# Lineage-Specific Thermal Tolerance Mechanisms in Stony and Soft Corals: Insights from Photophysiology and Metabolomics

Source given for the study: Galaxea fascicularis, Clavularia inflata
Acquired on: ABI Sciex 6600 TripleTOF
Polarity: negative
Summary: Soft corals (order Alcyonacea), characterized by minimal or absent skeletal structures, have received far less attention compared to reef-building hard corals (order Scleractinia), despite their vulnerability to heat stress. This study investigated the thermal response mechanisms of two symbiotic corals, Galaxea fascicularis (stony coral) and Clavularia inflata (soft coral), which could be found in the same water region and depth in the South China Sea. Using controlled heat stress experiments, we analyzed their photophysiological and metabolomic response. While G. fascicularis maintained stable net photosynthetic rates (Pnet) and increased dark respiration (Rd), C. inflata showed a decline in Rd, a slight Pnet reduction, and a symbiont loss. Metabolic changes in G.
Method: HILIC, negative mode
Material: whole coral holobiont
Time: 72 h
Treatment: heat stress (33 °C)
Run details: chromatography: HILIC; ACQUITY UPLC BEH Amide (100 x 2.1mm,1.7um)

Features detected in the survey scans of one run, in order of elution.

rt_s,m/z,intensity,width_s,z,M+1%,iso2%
204,399.259,4.2e4,3,1,21,2
204,671.325,2.5e4,8,1,38,-
204,265.146,1.4e4,36,-,-,-
204,796.377,1.0e4,3,1,42,-
204,325.106,8.7e3,3,-,-,-
204,462.252,5.4e3,3,1,27,-
204,762.354,4.9e3,5,1,49,-
204,528.337,4.9e3,5,1,28,-
204,383.105,4.1e3,3,-,-,-
204,687.331,3.7e3,5,-,-,-
204,435.234,2.7e3,4,-,-,-
205,731.345,3.1e4,8,1,42,-
205,711.372,1.9e4,5,1,38,-
205,672.407,1.9e4,4,-,-,-
205,755.333,1.2e4,4,1,50,29
205,108.020,6.3e3,7,-,-,-
205,815.358,5.0e3,4,1,47,41
205,719.349,3.7e3,3,1,71,43
205,825.375,2.8e3,3,-,-,-
205,168.033,2.5e3,3,-,-,-
205,457.144,2.8e4,7,1,24,-
205,651.355,1.3e4,5,1,55,-
205,759.377,1.3e4,5,1,30,-
205,699.362,1.2e4,5,-,-,-
205,740.410,2.7e3,3,-,-,-
205,771.309,2.6e3,5,-,-,-
206,237.992,2.6e3,23,-,-,-
206,640.399,2.6e3,5,1,31,-
207,202.070,1.2e4,3,1,9,-
207,170.045,6.6e3,3,1,14,-
207,473.132,3.3e3,2,-,-,-
207,311.073,2.7e3,3,-,-,-
207,917.392,2.5e3,3,1,44,-
207,216.033,2.4e4,4,-,-,-
207,515.404,1.0e4,3,1,27,-
207,685.359,6.3e3,3,-,-,-
207,199.054,5.2e3,3,1,13,-
207,649.340,5.2e3,5,1,32,-
207,303.023,4.4e3,50,-,-,-
207,325.036,3.4e3,3,-,-,-
207,487.093,3.0e3,3,-,-,-
208,241.082,3.3e4,3,1,11,-
208,707.344,2.0e4,4,1,36,-
208,214.071,1.4e4,4,1,10,-
208,647.324,1.3e4,4,1,38,-
208,308.149,7.6e3,6,1,19,-
208,625.341,4.6e3,4,1,34,-
208,318.995,3.5e3,35,-,-,-
208,501.022,3.1e3,33,-,-,-
209,301.025,1.2e4,51,-,-,-
209,514.322,1.2e4,4,1,26,-
209,304.047,3.4e3,3,-,-,-
209,683.301,3.3e3,4,-,-,-
209,359.013,3.4e4,51,1,23,-
209,610.056,1.5e4,5,1,23,-
209,415.252,2.7e3,17,-,-,-
210,224.103,1.2e4,8,1,15,-
210,349.150,8.4e3,8,-,-,-
210,484.303,2.8e3,5,-,-,-
211,485.258,9.1e3,4,1,25,-
211,203.023,3.6e4,52,-,-,-
211,345.034,7.7e3,51,-,-,-
211,361.011,6.5e3,50,-,-,-
212,394.160,1.8e4,4,1,23,3
212,231.062,7.9e3,4,1,10,-
212,556.358,2.6e3,5,1,21,-
213,344.037,8.7e3,51,-,-,-
213,730.410,5.6e3,4,1,44,-
213,196.028,4.8e3,3,-,-,-
213,509.132,3.8e3,9,1,28,-
213,210.088,3.5e3,9,1,13,-
214,218.005,1.4e4,52,-,-,-
214,517.000,2.8e3,33,-,-,-
214,790.519,2.7e3,3,1,42,-
214,254.076,2.6e3,5,-,-,-
215,157.034,5.3e3,51,-,-,-
215,280.047,2.5e3,3,-,-,-
215,301.091,4.7e3,3,-,-,-
215,302.026,4.3e3,51,-,-,-
216,776.503,4.3e4,3,1,49,18
216,550.193,1.1e4,5,1,27,8
217,261.027,3.0e4,3,1,9,9
217,182.048,8.0e3,4,1,8,-
217,242.051,3.6e3,32,-,-,-
218,136.076,8.2e3,4,1,7,-
218,187.009,4.8e3,4,1,19,-
218,150.041,4.3e3,4,-,-,-
218,138.019,3.4e3,115,-,-,-
218,451.191,2.6e3,3,-,-,-
219,129.019,7.2e3,3,-,-,-
219,174.016,3.1e3,3,-,-,-
219,300.191,2.5e3,5,-,-,-
220,565.321,4.3e3,4,1,28,-
220,557.326,3.3e4,5,1,29,6
220,238.038,2.0e4,4,1,9,-
220,265.048,9.9e3,4,-,-,-
220,150.022,3.6e3,3,-,-,-
221,374.990,1.3e4,50,-,-,-
221,317.002,8.9e3,49,-,-,-
221,568.263,4.5e3,6,1,34,-
